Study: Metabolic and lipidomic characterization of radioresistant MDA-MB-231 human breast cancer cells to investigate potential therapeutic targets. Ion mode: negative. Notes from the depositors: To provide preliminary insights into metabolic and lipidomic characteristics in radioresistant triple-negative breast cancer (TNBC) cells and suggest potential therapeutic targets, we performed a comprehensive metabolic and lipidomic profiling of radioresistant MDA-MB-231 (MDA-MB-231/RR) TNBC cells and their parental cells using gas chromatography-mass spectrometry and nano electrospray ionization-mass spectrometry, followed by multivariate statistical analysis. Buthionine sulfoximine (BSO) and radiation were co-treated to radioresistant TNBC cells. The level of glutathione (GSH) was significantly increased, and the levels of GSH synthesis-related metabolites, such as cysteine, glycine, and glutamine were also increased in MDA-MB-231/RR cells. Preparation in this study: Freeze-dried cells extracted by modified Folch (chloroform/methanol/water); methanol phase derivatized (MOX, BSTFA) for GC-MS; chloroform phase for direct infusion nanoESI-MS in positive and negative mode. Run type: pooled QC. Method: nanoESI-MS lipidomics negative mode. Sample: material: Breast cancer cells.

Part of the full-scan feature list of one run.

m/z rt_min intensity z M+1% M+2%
608.0 1.17 8.0e3 - - -
785.2 1.17 8.8e3 - - -
563.9 1.17 1.2e4 - - -
585.8 1.17 9.3e3 - - -
561.1 1.18 9.4e3 - - -
586.9 1.18 9.7e3 - - -
786.0 1.18 1.4e4 1 64 -
610.9 1.18 8.1e3 - - -
786.4 1.18 1.4e4 - - -
564.0 1.19 1.4e4 - - -
593.8 1.19 8.9e3 - - -
747.6 1.19 8.5e3 - - -
537.0 1.19 1.7e4 - - -
785.8 1.19 1.4e4 - - -
585.1 1.20 1.7e4 - - -
564.6 1.20 1.2e4 - - -
609.0 1.20 8.3e3 - - -
559.0 1.20 8.0e3 - - -
586.9 1.20 9.0e3 - - -
616.1 1.20 8.0e3 - - -
885.6 1.21 1.1e4 - - -
587.4 1.21 7.8e3 - - -
787.9 1.21 1.1e4 - - -
760.2 1.21 1.0e4 - - -
584.6 1.21 1.7e4 - - -
785.4 1.22 8.6e3 - - -
509.0 1.22 8.1e3 - - -
566.1 1.22 9.2e3 - - -
594.2 1.23 1.3e4 1 43 -
536.9 1.23 1.6e4 1 44 -
564.9 1.23 1.5e4 - - -
788.5 1.23 1.3e4 - - -
564.1 1.23 1.4e4 - - -
565.2 1.23 1.3e4 - - -
787.5 1.23 8.4e3 - - -
562.6 1.23 1.7e4 - - -
885.6 1.24 1.2e4 1 43 -
537.1 1.24 1.6e4 - - -
608.7 1.24 9.4e3 - - -
787.7 1.25 7.7e3 - - -
788.3 1.25 1.3e4 - - -
587.1 1.25 1.0e4 - - -
584.9 1.25 1.6e4 - - -
759.9 1.25 9.8e3 - - -
786.5 1.25 1.2e4 - - -
563.0 1.26 2.2e4 - - -
564.0 1.26 1.5e4 - - -
561.1 1.27 9.4e3 - - -
611.0 1.27 7.7e3 - - -
585.9 1.27 9.1e3 - - -
785.5 1.27 1.2e4 - - -
586.7 1.27 9.5e3 - - -
594.2 1.27 1.3e4 - - -
562.5 1.27 1.2e4 - - -
747.7 1.27 8.1e3 - - -
568.2 1.27 7.8e3 - - -
537.0 1.27 1.6e4 - - -
788.2 1.28 1.1e4 - - -
535.8 1.28 9.2e3 - - -
760.4 1.28 1.1e4 - - -
562.1 1.28 9.9e3 - - -
566.1 1.28 9.6e3 - - -
807.8 1.28 8.1e3 1 43 -
584.1 1.28 1.0e4 - - -
535.4 1.28 8.8e3 - - -
562.7 1.29 1.8e4 - - -
584.4 1.29 1.1e4 - - -
558.9 1.29 9.8e3 1 51 -
563.5 1.30 1.7e4 - - -
594.3 1.30 1.2e4 - - -
536.7 1.30 1.1e4 - - -
747.6 1.30 7.7e3 - - -
534.7 1.30 9.2e3 - - -
565.3 1.30 1.2e4 - - -
564.2 1.31 1.3e4 - - -
788.8 1.31 1.1e4 - - -
788.0 1.31 8.9e3 - - -
787.4 1.32 1.0e4 - - -
887.6 1.32 7.7e3 1 46 -
587.1 1.32 9.9e3 1 46 -
565.0 1.33 1.5e4 - - -
787.5 1.33 8.3e3 - - -
885.7 1.33 9.1e3 1 76 -
561.3 1.33 7.8e3 - - -
585.0 1.33 1.7e4 - - -
535.3 1.33 1.1e4 - - -
561.8 1.33 1.0e4 - - -
785.7 1.34 1.3e4 - - -
584.4 1.34 1.2e4 - - -
565.3 1.34 1.3e4 - - -
582.7 1.34 8.2e3 - - -
760.5 1.34 9.2e3 1 56 -
535.9 1.35 8.6e3 - - -
786.1 1.35 1.5e4 - - -
566.1 1.35 9.4e3 - - -
594.2 1.36 1.2e4 - - -
807.8 1.36 8.2e3 - - -
885.6 1.36 1.3e4 - - -
562.8 1.36 1.8e4 - - -
565.2 1.36 1.3e4 - - -
584.3 1.36 1.3e4 - - -
760.2 1.36 1.1e4 - - -
788.4 1.37 1.3e4 - - -
562.2 1.37 1.5e4 - - -
534.7 1.37 9.2e3 - - -
747.6 1.37 8.2e3 - - -
568.1 1.37 7.7e3 - - -
585.3 1.37 1.4e4 - - -
564.1 1.38 1.3e4 - - -
885.6 1.38 1.1e4 - - -
536.5 1.38 1.1e4 - - -
595.0 1.39 7.9e3 - - -
785.9 1.39 1.4e4 - - -
561.0 1.39 9.6e3 - - -
563.1 1.39 2.3e4 - - -
584.5 1.39 1.2e4 - - -
584.8 1.39 1.7e4 - - -
786.1 1.40 1.5e4 - - -
534.8 1.40 9.6e3 - - -
566.2 1.40 8.9e3 - - -
558.9 1.40 8.6e3 - - -
760.6 1.40 8.7e3 - - -
584.1 1.40 1.0e4 - - -
537.2 1.41 1.4e4 - - -
561.9 1.41 9.3e3 - - -
747.6 1.41 8.7e3 - - -
537.0 1.42 1.6e4 - - -
785.6 1.42 1.1e4 - - -
818.4 1.42 7.7e3 1 39 -
885.6 1.42 1.1e4 - - -
566.1 1.42 8.2e3 - - -
788.4 1.43 1.3e4 - - -
786.8 1.43 8.8e3 - - -
559.2 1.43 8.6e3 - - -
564.1 1.43 1.4e4 - - -
787.2 1.43 9.3e3 - - -
594.3 1.44 1.1e4 - - -
586.2 1.44 9.9e3 - - -
536.1 1.44 8.6e3 - - -
584.1 1.44 1.0e4 - - -
586.9 1.44 1.0e4 1 53 -
760.6 1.45 9.4e3 - - -
560.9 1.45 8.7e3 - - -
536.0 1.45 1.0e4 - - -
596.0 1.45 7.9e3 - - -
610.0 1.45 7.8e3 - - -
568.1 1.45 7.7e3 - - -
564.5 1.45 1.3e4 - - -
594.1 1.45 1.1e4 - - -
558.8 1.45 8.6e3 - - -
563.7 1.46 1.0e4 - - -
586.7 1.46 9.3e3 - - -
609.0 1.46 8.2e3 - - -
566.3 1.46 8.9e3 - - -
562.4 1.47 1.2e4 - - -
594.3 1.47 1.0e4 - - -
787.0 1.47 9.6e3 - - -
789.3 1.47 8.0e3 - - -
887.6 1.47 7.8e3 1 64 -
807.8 1.47 7.6e3 - - -
535.2 1.47 1.3e4 - - -
536.7 1.47 1.2e4 - - -
610.2 1.47 8.3e3 - - -
807.8 1.47 7.9e3 - - -
759.5 1.47 7.6e3 - - -
565.1 1.47 1.5e4 - - -
562.8 1.47 1.8e4 - - -
786.7 1.47 9.5e3 - - -
747.6 1.47 7.8e3 1 75 -
565.3 1.48 1.3e4 - - -
785.4 1.48 9.1e3 - - -
563.0 1.48 2.0e4 - - -
593.7 1.48 7.8e3 - - -
537.2 1.49 1.7e4 - - -
785.8 1.49 1.4e4 - - -
564.0 1.49 1.3e4 - - -
615.8 1.49 9.3e3 1 42 -
559.0 1.49 8.1e3 - - -
585.1 1.49 1.5e4 - - -
535.3 1.49 1.1e4 - - -
760.5 1.49 1.0e4 1 66 -
609.2 1.50 7.6e3 - - -
760.2 1.50 1.1e4 - - -
747.6 1.50 8.9e3 - - -
594.2 1.51 1.2e4 - - -
566.1 1.51 1.0e4 - - -
587.2 1.51 9.0e3 - - -
608.3 1.52 7.9e3 - - -
788.1 1.52 1.0e4 - - -
610.8 1.52 8.6e3 - - -
585.6 1.52 9.7e3 - - -
562.2 1.52 1.4e4 - - -
586.3 1.52 8.9e3 - - -
535.0 1.52 1.1e4 - - -
585.1 1.53 1.4e4 - - -
564.1 1.53 1.3e4 - - -
537.0 1.53 1.7e4 1 29 -
534.6 1.54 8.3e3 - - -
563.0 1.54 2.1e4 - - -
565.8 1.54 8.0e3 - - -
535.0 1.54 1.1e4 - - -
584.5 1.55 1.2e4 - - -
536.5 1.55 1.0e4 - - -
586.8 1.55 1.1e4 - - -
608.9 1.55 7.9e3 - - -
534.8 1.55 9.0e3 - - -
561.1 1.55 8.6e3 - - -
785.4 1.56 9.6e3 - - -
807.9 1.56 8.2e3 - - -
747.7 1.56 8.2e3 - - -
786.5 1.57 1.4e4 - - -
536.0 1.57 8.3e3 - - -
585.8 1.57 1.1e4 - - -
534.7 1.57 8.4e3 - - -
565.2 1.58 1.4e4 - - -
563.3 1.58 1.8e4 - - -
537.0 1.58 1.5e4 1 29 -
885.6 1.58 1.1e4 - - -
807.5 1.58 8.5e3 - - -
583.8 1.58 8.1e3 - - -
558.9 1.58 8.0e3 - - -
560.9 1.58 8.2e3 - - -
786.2 1.59 1.5e4 - - -
786.6 1.59 1.1e4 - - -
561.2 1.59 9.6e3 - - -
563.0 1.59 2.2e4 - - -
594.1 1.59 1.4e4 - - -
584.3 1.60 9.7e3 - - -
586.8 1.60 1.0e4 1 55 -
536.1 1.60 8.4e3 - - -
558.9 1.60 8.5e3 - - -
584.7 1.60 1.6e4 - - -
563.8 1.60 1.3e4 - - -
562.1 1.60 1.0e4 - - -
582.6 1.60 8.7e3 - - -
566.1 1.61 9.7e3 1 57 -
610.7 1.61 8.0e3 - - -
747.5 1.61 7.8e3 - - -
585.0 1.61 1.8e4 - - -
539.1 1.61 7.6e3 1 50 -
562.8 1.61 1.7e4 - - -
786.2 1.62 1.4e4 - - -
585.2 1.62 1.4e4 - - -
788.3 1.62 1.4e4 - - -
564.7 1.62 1.2e4 - - -
760.8 1.63 8.1e3 - - -
561.4 1.63 7.8e3 - - -
885.6 1.64 1.2e4 - - -
610.5 1.64 7.8e3 - - -
565.0 1.64 1.6e4 - - -
594.3 1.64 1.2e4 1 40 -
584.0 1.64 9.1e3 - - -
566.3 1.64 7.9e3 - - -
608.9 1.64 7.9e3 - - -
788.4 1.64 1.4e4 - - -
887.7 1.64 8.0e3 1 51 -
537.0 1.65 1.8e4 - - -
535.2 1.65 1.4e4 1 57 -
584.4 1.65 1.3e4 - - -
587.3 1.65 7.7e3 - - -
787.9 1.65 1.1e4 - - -
582.8 1.65 7.8e3 - - -
785.3 1.65 1.0e4 - - -
566.1 1.66 1.1e4 - - -
561.1 1.66 8.4e3 - - -
564.0 1.66 1.5e4 - - -
747.6 1.66 8.6e3 - - -
584.0 1.66 8.2e3 - - -
535.8 1.66 8.1e3 - - -
594.1 1.66 1.1e4 - - -
584.2 1.67 1.1e4 - - -
558.9 1.67 8.5e3 - - -
568.2 1.67 8.1e3 - - -
586.3 1.67 9.6e3 - - -
535.0 1.67 1.2e4 - - -
562.3 1.68 1.2e4 - - -
536.1 1.68 8.4e3 - - -
609.0 1.68 8.6e3 - - -
760.1 1.68 1.0e4 1 64 -
785.9 1.69 1.4e4 - - -
885.6 1.69 1.1e4 - - -
593.8 1.69 7.7e3 - - -
537.1 1.69 1.6e4 1 38 -
785.4 1.69 8.8e3 - - -
786.5 1.69 1.3e4 - - -
788.9 1.70 9.2e3 1 48 -
539.1 1.70 7.7e3 - - -
534.7 1.70 9.5e3 - - -
565.3 1.70 1.3e4 - - -
568.2 1.70 7.9e3 - - -
564.1 1.71 1.4e4 - - -
818.5 1.71 7.8e3 1 41 -
608.3 1.71 8.4e3 - - -
584.7 1.71 1.6e4 - - -
786.4 1.71 1.4e4 - - -
565.1 1.71 1.4e4 - - -
885.6 1.71 1.1e4 - - -
585.5 1.71 1.1e4 - - -
587.0 1.72 9.6e3 - - -
787.5 1.72 9.6e3 - - -
608.9 1.72 7.7e3 - - -
583.0 1.72 7.6e3 - - -
786.9 1.72 1.1e4 - - -
560.9 1.72 7.8e3 - - -
785.3 1.72 1.1e4 - - -
565.3 1.73 1.3e4 - - -
509.2 1.73 7.6e3 - - -
587.1 1.73 9.8e3 - - -
760.2 1.74 1.1e4 - - -
586.0 1.74 8.7e3 - - -
563.3 1.74 1.8e4 - - -
562.6 1.74 1.6e4 - - -
584.7 1.74 1.5e4 - - -
788.5 1.74 1.3e4 - - -
537.2 1.75 1.5e4 - - -
593.8 1.75 8.6e3 - - -
610.2 1.75 8.1e3 - - -
594.1 1.75 1.3e4 - - -
536.3 1.75 8.5e3 - - -
787.0 1.75 1.0e4 - - -
566.3 1.75 7.8e3 - - -
863.7 1.75 7.8e3 - - -
583.1 1.76 7.6e3 - - -
785.5 1.76 1.1e4 - - -
566.2 1.76 1.1e4 1 53 -
586.9 1.76 9.1e3 - - -
536.1 1.77 8.5e3 - - -
564.5 1.77 1.3e4 - - -
586.0 1.77 1.1e4 - - -
561.0 1.78 1.1e4 - - -
584.0 1.78 7.9e3 - - -
586.5 1.78 7.9e3 - - -
785.7 1.78 1.4e4 - - -
885.7 1.78 1.1e4 - - -
586.1 1.78 1.0e4 - - -
788.0 1.79 1.1e4 - - -
535.3 1.79 1.1e4 - - -
760.6 1.79 1.0e4 1 49 -
887.6 1.79 8.2e3 - - -
562.6 1.79 1.6e4 - - -
539.1 1.79 8.4e3 - - -
578.1 1.79 7.7e3 - - -
584.9 1.79 1.6e4 - - -
565.2 1.79 1.4e4 - - -
536.5 1.79 8.8e3 - - -
559.1 1.79 7.9e3 - - -
534.7 1.79 9.3e3 - - -
584.5 1.80 1.4e4 - - -
587.3 1.80 8.6e3 - - -
563.8 1.80 1.3e4 - - -
565.2 1.81 1.3e4 - - -
747.6 1.81 9.9e3 - - -
760.4 1.81 9.0e3 - - -
534.8 1.82 1.3e4 - - -
562.2 1.82 1.1e4 - - -
759.7 1.82 8.2e3 - - -
596.2 1.82 7.7e3 - - -
785.4 1.82 7.9e3 - - -
566.3 1.82 7.9e3 - - -
785.9 1.82 1.5e4 1 70 -
564.5 1.82 1.3e4 - - -
885.6 1.82 1.1e4 - - -
585.5 1.82 9.7e3 - - -
565.1 1.83 1.5e4 - - -
584.8 1.84 1.7e4 - - -
586.9 1.84 9.8e3 - - -
562.2 1.84 1.4e4 - - -
562.1 1.84 9.9e3 - - -
561.3 1.84 9.6e3 - - -
558.9 1.84 8.8e3 - - -
536.0 1.84 8.2e3 - - -
787.5 1.84 9.3e3 - - -
566.2 1.84 9.9e3 - - -
565.3 1.85 1.2e4 - - -
788.4 1.85 1.3e4 - - -
760.6 1.85 9.0e3 - - -
586.1 1.85 8.8e3 - - -
587.2 1.85 8.1e3 - - -
535.1 1.86 1.2e4 - - -
594.2 1.86 1.2e4 - - -
564.8 1.87 1.2e4 - - -
887.6 1.87 7.8e3 - - -
537.0 1.87 1.7e4 - - -
759.8 1.87 8.7e3 - - -
608.9 1.87 8.0e3 - - -
535.5 1.88 7.8e3 - - -
885.6 1.88 9.9e3 - - -
535.3 1.88 1.1e4 - - -
788.5 1.89 1.4e4 - - -
610.8 1.89 8.3e3 - - -
564.2 1.89 1.6e4 - - -
747.6 1.89 7.8e3 - - -
536.5 1.90 9.7e3 - - -
885.6 1.90 1.0e4 1 52 -
786.7 1.91 1.1e4 - - -
788.6 1.91 1.1e4 - - -
563.8 1.91 1.3e4 - - -
564.7 1.91 1.1e4 - - -
584.9 1.91 1.5e4 - - -
583.2 1.92 7.7e3 - - -
